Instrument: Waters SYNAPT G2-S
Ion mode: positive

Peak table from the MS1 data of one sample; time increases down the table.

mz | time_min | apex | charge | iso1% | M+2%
734.4563 | 8.17 | 6.1e2 | - | - | -
279.1564 | 8.17 | 5.0e2 | - | - | -
334.2348 | 8.26 | 4.0e3 | - | - | -
339.2505 | 8.26 | 3.8e3 | - | - | -
436.3436 | 8.26 | 3.2e3 | 1 | 37 | 16
249.1826 | 8.26 | 2.3e3 | - | - | -
205.1946 | 8.26 | 1.8e3 | - | - | -
735.3908 | 8.26 | 1.1e3 | - | - | -
347.1847 | 8.26 | 5.2e2 | - | - | -
326.3777 | 8.31 | 3.7e3 | - | - | -
141.9837 | 8.31 | 3.2e3 | - | - | -
556.2985 | 8.31 | 2.2e3 | - | - | -
329.2094 | 8.31 | 1.8e3 | - | - | -
321.2031 | 8.31 | 8.6e2 | - | - | -
770.9197 | 8.31 | 8.2e2 | - | - | -
290.0861 | 8.31 | 8.0e2 | - | - | -
341.3030 | 8.31 | 5.4e2 | - | - | -
263.2366 | 8.40 | 3.1e3 | - | - | -
245.2263 | 8.40 | 1.8e3 | - | - | -
291.1919 | 8.40 | 1.2e3 | - | - | -
812.4473 | 8.40 | 1.0e3 | - | - | -
815.3789 | 8.40 | 8.4e2 | - | - | -
233.0784 | 8.40 | 6.2e2 | - | - | -
308.0968 | 8.40 | 5.2e2 | - | - | -
193.1598 | 8.40 | 4.5e2 | - | - | -
235.1687 | 8.46 | 4.3e3 | - | - | -
204.1387 | 8.46 | 3.5e3 | - | - | -
263.1978 | 8.46 | 2.4e3 | - | - | -
140.0688 | 8.46 | 1.5e3 | - | - | -
209.1536 | 8.46 | 1.4e3 | - | - | -
383.3078 | 8.46 | 1.2e3 | - | - | -
457.2307 | 8.46 | 9.0e2 | - | - | -
287.1995 | 8.46 | 8.7e2 | - | - | -
833.3690 | 8.52 | 4.5e3 | 1 | 31 | 17
301.2158 | 8.52 | 4.0e3 | - | - | -
293.2076 | 8.52 | 2.2e3 | - | - | -
742.9600 | 8.52 | 2.0e3 | 2 | 59 | -
191.1793 | 8.52 | 1.1e3 | - | - | -
461.1968 | 8.52 | 1.1e3 | - | - | -
102.9549 | 8.52 | 9.4e2 | - | - | -
